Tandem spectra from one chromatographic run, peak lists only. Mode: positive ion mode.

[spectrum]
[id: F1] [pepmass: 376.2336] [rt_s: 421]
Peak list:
- Mz 152.057 Int 7
- Mz 160.057 Int 8
- Mz 169.063 Int 7
- Mz 173.065 Int 6
- Mz 182.072 Int 11
- Mz 189.077 Int 6
- Mz 203.062 Int 5
- Mz 204.086 Int 12
- Mz 226.097 Int 6
- Mz 249.080 Int 6
- Mz 257.111 Int 10
- Mz 275.091 Int 6
- Mz 283.263 Int 29
- Mz 284.272 Int 6
- Mz 307.107 Int 5
- Mz 323.191 Int 7
- Mz 329.875 Int 6
- Mz 332.853 Int 6
- Mz 353.147 Int 5
- Mz 354.725 Int 6
- Mz 363.129 Int 13
- Mz 376.230 Int 100

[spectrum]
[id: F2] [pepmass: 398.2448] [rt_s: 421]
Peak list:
- Mz 149.025 Int 100
- Mz 182.069 Int 12
- Mz 191.073 Int 11
- Mz 204.085 Int 23
- Mz 215.894 Int 11
- Mz 226.097 Int 24
- Mz 233.114 Int 20
- Mz 240.069 Int 16
- Mz 240.098 Int 64
- Mz 252.061 Int 24
- Mz 254.125 Int 11
- Mz 266.081 Int 17
- Mz 268.098 Int 23
- Mz 270.120 Int 11
- Mz 272.922 Int 10
- Mz 283.261 Int 12
- Mz 296.126 Int 11
- Mz 314.138 Int 12
- Mz 333.131 Int 9
- Mz 369.191 Int 10
- Mz 376.224 Int 10
- Mz 390.774 Int 11

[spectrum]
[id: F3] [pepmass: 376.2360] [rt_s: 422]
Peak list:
- Mz 160.056 Int 55
- Mz 207.051 Int 25
- Mz 219.061 Int 100
- Mz 226.085 Int 55
- Mz 245.073 Int 57
- Mz 248.112 Int 91
- Mz 263.082 Int 65
- Mz 275.080 Int 92
- Mz 284.264 Int 43
- Mz 286.181 Int 46
- Mz 296.867 Int 47
- Mz 303.186 Int 45
- Mz 307.166 Int 20
- Mz 320.881 Int 48
- Mz 323.196 Int 53
- Mz 332.206 Int 58
- Mz 336.194 Int 43
- Mz 341.172 Int 28
- Mz 341.354 Int 19
- Mz 343.995 Int 27
- Mz 345.712 Int 54
- Mz 366.317 Int 33

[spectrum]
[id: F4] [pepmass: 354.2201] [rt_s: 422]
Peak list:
- Mz 123.116 Int 20
- Mz 145.058 Int 29
- Mz 160.058 Int 41
- Mz 165.163 Int 13
- Mz 182.070 Int 37
- Mz 194.158 Int 15
- Mz 204.083 Int 16
- Mz 219.053 Int 19
- Mz 229.101 Int 16
- Mz 245.228 Int 35
- Mz 263.235 Int 60
- Mz 279.168 Int 27
- Mz 283.264 Int 18
- Mz 285.075 Int 16
- Mz 293.902 Int 14
- Mz 307.892 Int 16
- Mz 316.842 Int 13
- Mz 327.192 Int 20
- Mz 336.896 Int 17
- Mz 345.891 Int 15
- Mz 352.349 Int 18
- Mz 354.217 Int 100

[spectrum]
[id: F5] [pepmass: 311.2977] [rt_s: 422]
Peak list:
- Mz 133.082 Int 71
- Mz 157.118 Int 41
- Mz 163.157 Int 68
- Mz 219.866 Int 59
- Mz 222.027 Int 70
- Mz 233.111 Int 8
- Mz 273.887 Int 100
- Mz 289.137 Int 51
- Mz 290.681 Int 75

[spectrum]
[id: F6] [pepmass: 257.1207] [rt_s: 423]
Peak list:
- Mz 85.117 Int 59
- Mz 130.996 Int 49
- Mz 160.028 Int 78
- Mz 164.107 Int 46
- Mz 165.994 Int 71
- Mz 178.041 Int 61
- Mz 181.033 Int 67
- Mz 185.988 Int 56
- Mz 195.062 Int 42
- Mz 204.061 Int 69
- Mz 220.066 Int 95
- Mz 222.114 Int 46
- Mz 223.054 Int 72
- Mz 235.231 Int 70
- Mz 238.081 Int 46
- Mz 241.069 Int 51
- Mz 243.034 Int 100
- Mz 245.164 Int 76
- Mz 246.119 Int 94
- Mz 248.107 Int 70
- Mz 252.075 Int 59
- Mz 255.114 Int 53

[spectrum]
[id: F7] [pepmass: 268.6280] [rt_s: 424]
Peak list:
- Mz 146.013 Int 43
- Mz 166.999 Int 56
- Mz 190.028 Int 32
- Mz 202.061 Int 74
- Mz 205.046 Int 53
- Mz 213.067 Int 36
- Mz 214.917 Int 37
- Mz 218.016 Int 35
- Mz 220.064 Int 79
- Mz 226.071 Int 33
- Mz 236.027 Int 45
- Mz 237.105 Int 69
- Mz 238.077 Int 100
- Mz 239.048 Int 68
- Mz 244.087 Int 85
- Mz 248.240 Int 43
- Mz 248.264 Int 32
- Mz 253.837 Int 37
- Mz 254.071 Int 61
- Mz 255.110 Int 43
- Mz 256.087 Int 39
- Mz 265.031 Int 33

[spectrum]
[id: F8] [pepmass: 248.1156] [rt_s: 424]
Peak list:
- Mz 131.000 Int 68
- Mz 151.146 Int 43
- Mz 165.072 Int 36
- Mz 167.019 Int 33
- Mz 176.902 Int 55
- Mz 178.063 Int 52
- Mz 195.054 Int 62
- Mz 198.025 Int 52
- Mz 204.063 Int 50
- Mz 207.019 Int 32
- Mz 208.064 Int 48
- Mz 211.012 Int 28
- Mz 212.137 Int 100
- Mz 220.067 Int 59
- Mz 221.035 Int 42
- Mz 221.154 Int 37
- Mz 224.022 Int 44
- Mz 236.733 Int 47
- Mz 237.104 Int 80
- Mz 238.074 Int 35
- Mz 239.046 Int 27
- Mz 240.088 Int 32

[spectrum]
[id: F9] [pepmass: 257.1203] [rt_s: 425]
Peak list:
- Mz 85.107 Int 34
- Mz 97.100 Int 25
- Mz 116.969 Int 26
- Mz 150.141 Int 25
- Mz 161.021 Int 24
- Mz 168.045 Int 26
- Mz 178.049 Int 29
- Mz 186.049 Int 28
- Mz 186.924 Int 25
- Mz 200.034 Int 30
- Mz 202.061 Int 29
- Mz 220.069 Int 72
- Mz 226.047 Int 24
- Mz 226.076 Int 29
- Mz 228.164 Int 25
- Mz 235.146 Int 28
- Mz 236.059 Int 33
- Mz 238.072 Int 100
- Mz 240.084 Int 33
- Mz 245.747 Int 41
- Mz 254.073 Int 46
- Mz 255.117 Int 49

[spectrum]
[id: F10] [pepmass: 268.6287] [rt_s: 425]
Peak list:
- Mz 85.100 Int 27
- Mz 169.040 Int 38
- Mz 178.039 Int 38
- Mz 179.003 Int 36
- Mz 188.034 Int 34
- Mz 190.018 Int 56
- Mz 196.069 Int 39
- Mz 202.055 Int 56
- Mz 208.058 Int 30
- Mz 214.020 Int 42
- Mz 215.070 Int 27
- Mz 220.060 Int 36
- Mz 221.019 Int 27
- Mz 226.073 Int 30
- Mz 236.066 Int 39
- Mz 237.110 Int 29
- Mz 238.072 Int 73
- Mz 248.113 Int 52
- Mz 249.252 Int 32
- Mz 254.070 Int 100
- Mz 255.119 Int 44
- Mz 257.118 Int 80

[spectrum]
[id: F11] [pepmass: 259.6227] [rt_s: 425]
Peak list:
- Mz 170.994 Int 17
- Mz 189.997 Int 42
- Mz 202.051 Int 35
- Mz 203.016 Int 32
- Mz 206.129 Int 48
- Mz 220.060 Int 53
- Mz 220.993 Int 34
- Mz 225.031 Int 62
- Mz 227.051 Int 17
- Mz 238.078 Int 100
- Mz 239.061 Int 52
- Mz 240.060 Int 35
- Mz 241.074 Int 63
- Mz 242.090 Int 65
- Mz 246.197 Int 18
- Mz 246.892 Int 18
- Mz 246.951 Int 9
- Mz 247.074 Int 22
- Mz 254.067 Int 71

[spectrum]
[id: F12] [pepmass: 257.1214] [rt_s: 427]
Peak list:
- Mz 115.071 Int 8
- Mz 123.119 Int 23
- Mz 136.015 Int 15
- Mz 137.134 Int 25
- Mz 153.127 Int 13
- Mz 157.162 Int 14
- Mz 167.021 Int 13
- Mz 182.159 Int 17
- Mz 205.045 Int 35
- Mz 210.130 Int 25
- Mz 223.053 Int 45
- Mz 224.919 Int 13
- Mz 232.007 Int 9
- Mz 236.152 Int 15
- Mz 237.221 Int 17
- Mz 239.235 Int 16
- Mz 242.061 Int 12
- Mz 245.159 Int 100
- Mz 246.121 Int 18
- Mz 254.161 Int 25
- Mz 255.109 Int 8
- Mz 255.232 Int 18

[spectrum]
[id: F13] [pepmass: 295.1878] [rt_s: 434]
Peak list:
- Mz 141.050 Int 4
- Mz 145.019 Int 10
- Mz 154.057 Int 18
- Mz 176.071 Int 100
- Mz 189.042 Int 3
- Mz 207.053 Int 5
- Mz 219.050 Int 6
- Mz 237.067 Int 10
- Mz 263.082 Int 27
- Mz 264.090 Int 4
- Mz 283.263 Int 23
- Mz 295.185 Int 88

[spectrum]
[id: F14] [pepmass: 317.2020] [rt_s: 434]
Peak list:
- Mz 98.036 Int 2
- Mz 149.053 Int 2
- Mz 154.057 Int 2
- Mz 167.063 Int 4
- Mz 175.024 Int 4
- Mz 176.071 Int 4
- Mz 185.897 Int 2
- Mz 189.039 Int 2
- Mz 189.080 Int 16
- Mz 198.084 Int 47
- Mz 199.091 Int 3
- Mz 207.048 Int 3
- Mz 219.056 Int 9
- Mz 237.064 Int 4
- Mz 251.077 Int 3
- Mz 263.080 Int 15
- Mz 283.266 Int 23
- Mz 284.263 Int 7
- Mz 289.106 Int 2
- Mz 307.110 Int 13
- Mz 308.115 Int 2
- Mz 317.198 Int 100

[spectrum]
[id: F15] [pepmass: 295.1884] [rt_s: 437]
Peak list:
- Mz 135.117 Int 2
- Mz 145.018 Int 4
- Mz 154.055 Int 4
- Mz 167.066 Int 5
- Mz 175.025 Int 4
- Mz 175.066 Int 2
- Mz 176.070 Int 56
- Mz 178.067 Int 2
- Mz 189.044 Int 3
- Mz 201.042 Int 2
- Mz 207.054 Int 2
- Mz 219.054 Int 9
- Mz 237.068 Int 6
- Mz 238.067 Int 2
- Mz 253.150 Int 2
- Mz 263.025 Int 2
- Mz 263.078 Int 13
- Mz 281.089 Int 5
- Mz 283.263 Int 24
- Mz 284.272 Int 3
- Mz 289.096 Int 2
- Mz 295.186 Int 100

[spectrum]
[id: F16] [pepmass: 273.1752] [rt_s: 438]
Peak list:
- Mz 85.101 Int 6
- Mz 119.039 Int 4
- Mz 132.045 Int 8
- Mz 141.182 Int 4
- Mz 153.050 Int 3
- Mz 154.058 Int 100
- Mz 172.975 Int 4
- Mz 177.046 Int 3
- Mz 208.999 Int 16
- Mz 213.999 Int 5
- Mz 219.054 Int 8
- Mz 227.009 Int 4
- Mz 227.025 Int 3
- Mz 232.015 Int 22
- Mz 237.061 Int 5
- Mz 250.025 Int 7
- Mz 255.227 Int 3
- Mz 261.061 Int 3
- Mz 263.080 Int 18
- Mz 264.083 Int 5
- Mz 271.069 Int 3

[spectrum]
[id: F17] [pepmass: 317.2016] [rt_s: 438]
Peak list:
- Mz 127.153 Int 2
- Mz 154.059 Int 1
- Mz 167.062 Int 8
- Mz 176.071 Int 2
- Mz 181.039 Int 1
- Mz 189.047 Int 1
- Mz 189.078 Int 4
- Mz 198.082 Int 16
- Mz 207.054 Int 3
- Mz 237.068 Int 2
- Mz 262.080 Int 1
- Mz 263.080 Int 7
- Mz 264.081 Int 2
- Mz 265.081 Int 1
- Mz 265.261 Int 1
- Mz 268.306 Int 2
- Mz 283.263 Int 8
- Mz 284.296 Int 2
- Mz 295.175 Int 2
- Mz 307.103 Int 12
- Mz 309.221 Int 3
- Mz 317.198 Int 100

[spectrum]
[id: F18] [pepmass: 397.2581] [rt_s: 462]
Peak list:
- Mz 167.067 Int 8
- Mz 189.049 Int 3
- Mz 191.109 Int 3
- Mz 211.090 Int 9
- Mz 233.073 Int 5
- Mz 233.102 Int 11
- Mz 237.070 Int 2
- Mz 242.111 Int 6
- Mz 245.070 Int 2
- Mz 247.257 Int 2
- Mz 255.119 Int 4
- Mz 263.077 Int 8
- Mz 289.098 Int 3
- Mz 307.110 Int 8
- Mz 311.296 Int 15
- Mz 312.294 Int 3
- Mz 351.132 Int 4
- Mz 357.229 Int 3
- Mz 377.152 Int 2
- Mz 395.165 Int 4
- Mz 395.273 Int 5
- Mz 397.253 Int 100

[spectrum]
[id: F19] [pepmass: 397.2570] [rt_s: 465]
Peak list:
- Mz 145.050 Int 4
- Mz 145.116 Int 5
- Mz 149.027 Int 4
- Mz 189.069 Int 4
- Mz 211.086 Int 6
- Mz 233.068 Int 4
- Mz 233.106 Int 4
- Mz 263.079 Int 6
- Mz 263.120 Int 4
- Mz 264.122 Int 8
- Mz 301.707 Int 5
- Mz 307.103 Int 6
- Mz 311.293 Int 9
- Mz 312.302 Int 6
- Mz 322.203 Int 4
- Mz 329.216 Int 4
- Mz 336.138 Int 4
- Mz 351.125 Int 7
- Mz 372.705 Int 3
- Mz 394.229 Int 4
- Mz 395.250 Int 6
- Mz 397.254 Int 100

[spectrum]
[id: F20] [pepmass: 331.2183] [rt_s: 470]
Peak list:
- Mz 125.130 Int 8
- Mz 149.129 Int 9
- Mz 176.073 Int 16
- Mz 189.047 Int 15
- Mz 189.076 Int 12
- Mz 193.034 Int 12
- Mz 198.084 Int 57
- Mz 207.054 Int 8
- Mz 223.238 Int 7
- Mz 233.076 Int 7
- Mz 251.088 Int 9
- Mz 252.277 Int 8
- Mz 263.079 Int 22
- Mz 286.194 Int 11
- Mz 290.851 Int 10
- Mz 293.262 Int 7
- Mz 307.110 Int 19
- Mz 308.110 Int 16
- Mz 311.296 Int 19
- Mz 313.198 Int 9
- Mz 315.288 Int 9
- Mz 331.215 Int 100

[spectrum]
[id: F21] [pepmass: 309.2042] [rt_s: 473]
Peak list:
- Mz 83.082 Int 7
- Mz 97.101 Int 7
- Mz 111.088 Int 7
- Mz 137.135 Int 6
- Mz 146.055 Int 7
- Mz 153.050 Int 9
- Mz 154.059 Int 21
- Mz 167.059 Int 7
- Mz 175.151 Int 7
- Mz 176.070 Int 70
- Mz 177.075 Int 7
- Mz 193.045 Int 9
- Mz 193.157 Int 11
- Mz 219.056 Int 9
- Mz 230.871 Int 6
- Mz 237.069 Int 11
- Mz 263.077 Int 15
- Mz 264.084 Int 8
- Mz 291.276 Int 10
- Mz 292.272 Int 11
- Mz 307.107 Int 12
- Mz 309.201 Int 100

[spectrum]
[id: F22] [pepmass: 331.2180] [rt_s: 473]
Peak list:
- Mz 95.012 Int 4
- Mz 113.027 Int 9
- Mz 121.100 Int 5
- Mz 139.077 Int 8
- Mz 167.065 Int 6
- Mz 176.069 Int 9
- Mz 176.125 Int 2
- Mz 189.084 Int 11
- Mz 193.042 Int 5
- Mz 198.083 Int 54
- Mz 219.059 Int 8
- Mz 238.065 Int 8
- Mz 263.051 Int 3
- Mz 263.080 Int 11
- Mz 281.095 Int 5
- Mz 307.105 Int 17
- Mz 311.288 Int 30
- Mz 312.300 Int 4
- Mz 313.235 Int 2
- Mz 313.277 Int 7
- Mz 313.300 Int 5
- Mz 331.213 Int 100

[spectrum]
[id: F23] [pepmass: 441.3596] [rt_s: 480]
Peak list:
- Mz 184.956 Int 1
- Mz 189.042 Int 2
- Mz 199.146 Int 1
- Mz 209.126 Int 1
- Mz 241.859 Int 1
- Mz 299.148 Int 2
- Mz 339.886 Int 1
- Mz 381.405 Int 1
- Mz 414.834 Int 1
- Mz 423.316 Int 1
- Mz 436.375 Int 1
- Mz 438.395 Int 1
- Mz 439.236 Int 1
- Mz 439.340 Int 15
- Mz 439.483 Int 1
- Mz 441.354 Int 100

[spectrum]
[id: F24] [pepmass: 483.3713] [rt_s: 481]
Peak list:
- Mz 225.036 Int 4
- Mz 307.876 Int 3
- Mz 335.250 Int 5
- Mz 342.878 Int 4
- Mz 430.305 Int 6
- Mz 452.769 Int 4
- Mz 481.228 Int 4
- Mz 481.252 Int 4
- Mz 481.348 Int 100
- Mz 481.812 Int 3

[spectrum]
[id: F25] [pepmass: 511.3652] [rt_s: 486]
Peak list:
- Mz 109.103 Int 6
- Mz 133.084 Int 10
- Mz 245.173 Int 6
- Mz 246.124 Int 6
- Mz 261.129 Int 5
- Mz 266.171 Int 5
- Mz 280.127 Int 5
- Mz 341.776 Int 7
- Mz 395.317 Int 5
- Mz 416.837 Int 5
- Mz 423.929 Int 5
- Mz 452.868 Int 5
- Mz 473.793 Int 6
- Mz 482.265 Int 6
- Mz 492.652 Int 7
- Mz 501.756 Int 5
- Mz 508.329 Int 6
- Mz 508.398 Int 16
- Mz 509.323 Int 100
- Mz 509.411 Int 5
- Mz 509.657 Int 100
- Mz 511.364 Int 55

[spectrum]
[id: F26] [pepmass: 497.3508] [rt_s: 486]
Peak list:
- Mz 133.085 Int 8
- Mz 226.948 Int 2
- Mz 239.148 Int 3
- Mz 259.120 Int 3
- Mz 263.112 Int 4
- Mz 280.266 Int 3
- Mz 283.179 Int 5
- Mz 284.175 Int 3
- Mz 312.204 Int 3
- Mz 351.200 Int 3
- Mz 419.218 Int 3
- Mz 428.080 Int 3
- Mz 458.818 Int 2
- Mz 459.308 Int 3
- Mz 494.280 Int 3
- Mz 494.404 Int 3
- Mz 494.766 Int 4
- Mz 494.984 Int 22
- Mz 495.320 Int 20
- Mz 495.370 Int 10
- Mz 495.673 Int 5
- Mz 497.345 Int 100

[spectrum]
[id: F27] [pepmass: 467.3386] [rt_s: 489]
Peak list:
- Mz 133.086 Int 12
- Mz 164.001 Int 8
- Mz 175.093 Int 13
- Mz 177.109 Int 8
- Mz 209.108 Int 9
- Mz 248.205 Int 7
- Mz 283.174 Int 12
- Mz 287.197 Int 9
- Mz 291.156 Int 8
- Mz 300.066 Int 7
- Mz 315.035 Int 9
- Mz 330.089 Int 9
- Mz 359.249 Int 8
- Mz 379.228 Int 8
- Mz 409.346 Int 9
- Mz 418.815 Int 9
- Mz 419.226 Int 8
- Mz 422.784 Int 10
- Mz 452.797 Int 9
- Mz 465.294 Int 21
- Mz 465.369 Int 7
- Mz 467.335 Int 100

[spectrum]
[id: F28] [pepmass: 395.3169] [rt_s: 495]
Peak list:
- Mz 149.027 Int 16
- Mz 368.199 Int 12
- Mz 371.719 Int 14
- Mz 393.212 Int 100

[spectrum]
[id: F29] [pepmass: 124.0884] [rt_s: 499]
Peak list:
- Mz 123.089 Int 7
- Mz 123.961 Int 7
- Mz 124.041 Int 12
- Mz 124.089 Int 100
- Mz 124.131 Int 6
- Mz 124.162 Int 7

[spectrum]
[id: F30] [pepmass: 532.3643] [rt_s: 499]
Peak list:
- Mz 99.116 Int 5
- Mz 133.087 Int 7
- Mz 144.077 Int 4
- Mz 158.168 Int 4
- Mz 161.117 Int 4
- Mz 193.163 Int 4
- Mz 196.094 Int 6
- Mz 239.154 Int 4
- Mz 246.147 Int 4
- Mz 249.158 Int 3
- Mz 253.283 Int 3
- Mz 276.154 Int 4
- Mz 337.316 Int 5
- Mz 347.168 Int 3
- Mz 414.849 Int 3
- Mz 418.849 Int 5
- Mz 433.316 Int 5
- Mz 496.817 Int 4
- Mz 529.345 Int 8
- Mz 530.361 Int 4
- Mz 530.651 Int 4
- Mz 532.359 Int 100

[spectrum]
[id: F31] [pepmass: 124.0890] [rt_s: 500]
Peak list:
- Mz 123.093 Int 12
- Mz 124.086 Int 100

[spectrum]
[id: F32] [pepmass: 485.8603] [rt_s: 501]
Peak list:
- Mz 85.095 Int 16
- Mz 89.064 Int 43
- Mz 97.102 Int 14
- Mz 111.048 Int 21
- Mz 133.087 Int 25
- Mz 200.920 Int 20
- Mz 221.146 Int 18
- Mz 232.128 Int 30
- Mz 233.076 Int 13
- Mz 253.288 Int 15
- Mz 276.151 Int 16
- Mz 353.335 Int 15
- Mz 420.232 Int 18
- Mz 436.217 Int 13
- Mz 438.258 Int 14
- Mz 438.822 Int 15
- Mz 438.847 Int 13
- Mz 465.242 Int 14
- Mz 477.838 Int 18
- Mz 478.274 Int 18
- Mz 478.349 Int 21
- Mz 483.366 Int 100

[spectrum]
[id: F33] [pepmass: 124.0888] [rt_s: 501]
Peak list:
- Mz 107.061 Int 5
- Mz 124.088 Int 100

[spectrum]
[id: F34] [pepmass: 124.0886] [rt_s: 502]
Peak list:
- Mz 83.060 Int 3
- Mz 124.087 Int 100

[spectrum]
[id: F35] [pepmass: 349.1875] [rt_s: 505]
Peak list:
- Mz 200.056 Int 8
- Mz 265.217 Int 6
- Mz 299.221 Int 3
- Mz 334.122 Int 9
- Mz 349.183 Int 100

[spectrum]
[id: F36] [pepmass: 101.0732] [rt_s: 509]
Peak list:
- Mz 101.072 Int 100
- Mz 101.098 Int 11

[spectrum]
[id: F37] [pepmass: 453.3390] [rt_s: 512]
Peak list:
- Mz 83.078 Int 8
- Mz 112.122 Int 10
- Mz 211.106 Int 8
- Mz 230.994 Int 6
- Mz 238.884 Int 8
- Mz 369.269 Int 8
- Mz 424.255 Int 10
- Mz 451.342 Int 100
- Mz 451.393 Int 16
- Mz 451.742 Int 4
- Mz 453.339 Int 73

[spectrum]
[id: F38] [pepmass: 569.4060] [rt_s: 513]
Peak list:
- Mz 95.014 Int 31
- Mz 184.891 Int 24
- Mz 271.226 Int 22
- Mz 282.280 Int 32
- Mz 283.285 Int 48
- Mz 321.292 Int 23
- Mz 367.334 Int 25
- Mz 394.219 Int 24
- Mz 404.294 Int 40
- Mz 424.250 Int 34
- Mz 458.839 Int 26
- Mz 460.813 Int 31
- Mz 467.809 Int 21
- Mz 505.838 Int 23
- Mz 536.458 Int 23
- Mz 543.633 Int 22
- Mz 544.875 Int 30
- Mz 548.449 Int 26
- Mz 566.568 Int 51
- Mz 567.104 Int 50
- Mz 567.365 Int 24
- Mz 569.405 Int 100

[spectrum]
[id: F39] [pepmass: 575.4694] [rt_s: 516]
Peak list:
- Mz 89.060 Int 10
- Mz 101.099 Int 16
- Mz 149.115 Int 10
- Mz 176.151 Int 11
- Mz 242.885 Int 12
- Mz 255.242 Int 8
- Mz 283.182 Int 8
- Mz 285.188 Int 10
- Mz 297.033 Int 11
- Mz 311.293 Int 20
- Mz 330.865 Int 10
- Mz 468.886 Int 11
- Mz 514.762 Int 9
- Mz 532.207 Int 14
- Mz 552.209 Int 10
- Mz 570.610 Int 9
- Mz 572.427 Int 9
- Mz 572.511 Int 15
- Mz 572.664 Int 11
- Mz 573.414 Int 40
- Mz 573.507 Int 18
- Mz 575.466 Int 100

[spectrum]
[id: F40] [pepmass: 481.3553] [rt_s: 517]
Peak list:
- Mz 149.128 Int 23
- Mz 195.039 Int 4
- Mz 309.292 Int 13
- Mz 315.285 Int 20
- Mz 317.187 Int 16
- Mz 343.844 Int 16
- Mz 378.851 Int 4
- Mz 407.759 Int 14
- Mz 438.366 Int 16
- Mz 443.318 Int 17
- Mz 478.792 Int 17
- Mz 479.425 Int 13
- Mz 479.454 Int 13
- Mz 481.351 Int 100

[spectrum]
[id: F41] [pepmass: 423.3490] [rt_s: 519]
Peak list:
- Mz 80.948 Int 10
- Mz 200.924 Int 9
- Mz 224.773 Int 3
- Mz 226.108 Int 5
- Mz 243.163 Int 18
- Mz 265.177 Int 8
- Mz 266.787 Int 9
- Mz 289.089 Int 6
- Mz 300.882 Int 6
- Mz 308.900 Int 9
- Mz 309.905 Int 8
- Mz 343.305 Int 9
- Mz 350.233 Int 12
- Mz 360.851 Int 8
- Mz 378.847 Int 13
- Mz 379.861 Int 7
- Mz 395.216 Int 7
- Mz 405.257 Int 10
- Mz 421.269 Int 10
- Mz 421.319 Int 11
- Mz 423.344 Int 100

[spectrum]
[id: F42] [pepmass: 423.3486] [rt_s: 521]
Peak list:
- Mz 119.084 Int 4
- Mz 165.130 Int 4
- Mz 171.119 Int 5
- Mz 243.844 Int 4
- Mz 275.233 Int 4
- Mz 308.825 Int 4
- Mz 308.908 Int 7
- Mz 309.883 Int 3
- Mz 329.290 Int 3
- Mz 358.851 Int 4
- Mz 360.854 Int 7
- Mz 362.846 Int 3
- Mz 376.892 Int 5
- Mz 401.337 Int 4
- Mz 402.805 Int 5
- Mz 405.351 Int 4
- Mz 406.270 Int 3
- Mz 406.351 Int 3
- Mz 407.363 Int 10
- Mz 421.215 Int 4
- Mz 421.269 Int 3
- Mz 423.343 Int 100

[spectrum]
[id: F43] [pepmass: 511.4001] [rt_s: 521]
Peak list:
- Mz 254.254 Int 4
- Mz 262.865 Int 4
- Mz 291.797 Int 2
- Mz 302.875 Int 1
- Mz 336.820 Int 4
- Mz 367.362 Int 2
- Mz 384.845 Int 3
- Mz 415.808 Int 2
- Mz 421.773 Int 1
- Mz 451.332 Int 3
- Mz 472.290 Int 3
- Mz 481.259 Int 2
- Mz 492.819 Int 1
- Mz 494.959 Int 2
- Mz 496.451 Int 3
- Mz 506.348 Int 1
- Mz 508.224 Int 1
- Mz 509.409 Int 1
- Mz 509.500 Int 2
- Mz 511.397 Int 100

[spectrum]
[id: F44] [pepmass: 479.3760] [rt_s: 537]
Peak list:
- Mz 184.880 Int 10
- Mz 186.887 Int 16
- Mz 199.152 Int 14
- Mz 252.872 Int 6
- Mz 257.203 Int 6
- Mz 307.189 Int 8
- Mz 308.894 Int 10
- Mz 343.255 Int 5
- Mz 364.197 Int 10
- Mz 384.836 Int 14
- Mz 385.759 Int 8
- Mz 420.233 Int 6
- Mz 425.320 Int 3
- Mz 477.296 Int 12
- Mz 477.388 Int 12
- Mz 479.371 Int 100

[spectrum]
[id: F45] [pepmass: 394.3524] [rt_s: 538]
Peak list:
- Mz 226.947 Int 3
- Mz 253.195 Int 5
- Mz 261.219 Int 2
- Mz 322.237 Int 2
- Mz 394.349 Int 100

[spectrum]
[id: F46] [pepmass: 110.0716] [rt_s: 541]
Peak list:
- Mz 109.075 Int 100
- Mz 110.119 Int 5

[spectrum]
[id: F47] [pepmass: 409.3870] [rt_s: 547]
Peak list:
- Mz 93.086 Int 18
- Mz 121.101 Int 23
- Mz 133.106 Int 14
- Mz 135.117 Int 17
- Mz 138.134 Int 10
- Mz 173.138 Int 16
- Mz 175.144 Int 15
- Mz 187.127 Int 21
- Mz 212.208 Int 19
- Mz 215.193 Int 11
- Mz 232.220 Int 22
- Mz 243.211 Int 10
- Mz 321.313 Int 13
- Mz 339.317 Int 17
- Mz 355.911 Int 3
- Mz 407.359 Int 8
- Mz 409.389 Int 100

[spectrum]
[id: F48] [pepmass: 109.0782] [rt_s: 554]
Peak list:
- Mz 108.519 Int 26
- Mz 109.077 Int 100

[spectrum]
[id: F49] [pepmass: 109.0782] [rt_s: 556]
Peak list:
- Mz 109.077 Int 100
- Mz 109.101 Int 27

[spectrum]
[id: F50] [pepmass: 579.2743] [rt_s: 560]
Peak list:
- Mz 164.921 Int 100
- Mz 165.920 Int 4
- Mz 166.931 Int 7
- Mz 194.163 Int 5
- Mz 205.193 Int 7
- Mz 210.928 Int 14
- Mz 237.217 Int 4
- Mz 259.236 Int 4
- Mz 265.138 Int 3
- Mz 282.278 Int 4
- Mz 296.255 Int 4
- Mz 326.302 Int 4
- Mz 327.295 Int 4
- Mz 353.132 Int 3
- Mz 412.758 Int 3
- Mz 443.320 Int 4
- Mz 500.371 Int 5
- Mz 511.288 Int 3
- Mz 569.396 Int 4
- Mz 570.888 Int 5
- Mz 576.453 Int 4

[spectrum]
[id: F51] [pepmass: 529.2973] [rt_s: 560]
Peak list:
- Mz 142.938 Int 100
- Mz 158.909 Int 14
- Mz 187.110 Int 14
- Mz 206.989 Int 14
- Mz 282.254 Int 13
- Mz 296.878 Int 9
- Mz 331.181 Int 13
- Mz 493.408 Int 8
- Mz 511.279 Int 60
- Mz 512.048 Int 5
- Mz 512.284 Int 17
- Mz 513.275 Int 16
- Mz 513.505 Int 7
- Mz 527.243 Int 15
- Mz 527.334 Int 8
- Mz 527.403 Int 16
- Mz 529.292 Int 20

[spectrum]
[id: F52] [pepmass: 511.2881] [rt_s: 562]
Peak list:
- Mz 142.939 Int 100
- Mz 144.934 Int 4
- Mz 160.949 Int 13
- Mz 509.421 Int 3
- Mz 511.282 Int 22

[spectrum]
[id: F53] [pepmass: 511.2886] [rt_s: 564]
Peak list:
- Mz 142.940 Int 100
- Mz 143.940 Int 3
- Mz 144.935 Int 5
- Mz 160.950 Int 13
- Mz 509.406 Int 5
- Mz 511.282 Int 23

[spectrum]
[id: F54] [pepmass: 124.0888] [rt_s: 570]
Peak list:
- Mz 123.094 Int 15
- Mz 124.038 Int 3
- Mz 124.087 Int 100
- Mz 124.117 Int 4
- Mz 124.134 Int 3

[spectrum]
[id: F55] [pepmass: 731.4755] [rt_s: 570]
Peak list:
- Mz 497.383 Int 7
- Mz 663.480 Int 100
- Mz 663.555 Int 4
- Mz 664.484 Int 44
- Mz 665.485 Int 17

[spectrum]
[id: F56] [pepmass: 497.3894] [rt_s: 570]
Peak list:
- Mz 99.117 Int 12
- Mz 127.112 Int 5
- Mz 371.275 Int 3
- Mz 494.514 Int 2
- Mz 494.927 Int 1
- Mz 497.383 Int 100

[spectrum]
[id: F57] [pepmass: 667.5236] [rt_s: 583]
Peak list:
- Mz 245.149 Int 3
- Mz 284.273 Int 3
- Mz 407.235 Int 3
- Mz 499.388 Int 4
- Mz 557.830 Int 4
- Mz 663.602 Int 3
- Mz 664.579 Int 4
- Mz 664.982 Int 6
- Mz 665.148 Int 6
- Mz 665.468 Int 3
- Mz 665.533 Int 100
- Mz 665.823 Int 3

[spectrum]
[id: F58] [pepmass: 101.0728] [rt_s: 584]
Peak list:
- Mz 100.114 Int 13
- Mz 101.072 Int 100

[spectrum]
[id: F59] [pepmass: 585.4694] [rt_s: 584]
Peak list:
- Mz 334.281 Int 6
- Mz 400.856 Int 9
- Mz 403.337 Int 8
- Mz 447.223 Int 9
- Mz 529.374 Int 5
- Mz 530.801 Int 2
- Mz 559.331 Int 4
- Mz 567.453 Int 7
- Mz 582.479 Int 8
- Mz 583.318 Int 5
- Mz 583.462 Int 12
- Mz 585.468 Int 100

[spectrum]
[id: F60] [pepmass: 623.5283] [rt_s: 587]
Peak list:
- Mz 123.116 Int 6
- Mz 157.082 Int 6
- Mz 200.956 Int 8
- Mz 239.155 Int 2
- Mz 309.275 Int 4
- Mz 335.155 Int 3
- Mz 372.226 Int 5
- Mz 404.112 Int 5
- Mz 408.231 Int 3
- Mz 417.325 Int 5
- Mz 493.272 Int 4
- Mz 514.748 Int 3
- Mz 544.396 Int 3
- Mz 558.766 Int 4
- Mz 564.473 Int 4
- Mz 604.780 Int 2
- Mz 613.334 Int 4
- Mz 620.522 Int 7
- Mz 620.982 Int 3
- Mz 621.444 Int 12
- Mz 621.494 Int 16
- Mz 623.522 Int 100

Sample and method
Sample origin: Homo sapiens
Instrument: maXis
Preparation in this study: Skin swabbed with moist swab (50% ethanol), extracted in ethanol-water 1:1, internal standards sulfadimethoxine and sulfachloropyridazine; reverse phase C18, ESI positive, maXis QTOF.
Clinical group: healthy
Extract: ethanol-water 1:1
Material: facial skin swab
Method: C18 reverse phase, ESI positive, maXis
Title: Shiseido skin samples
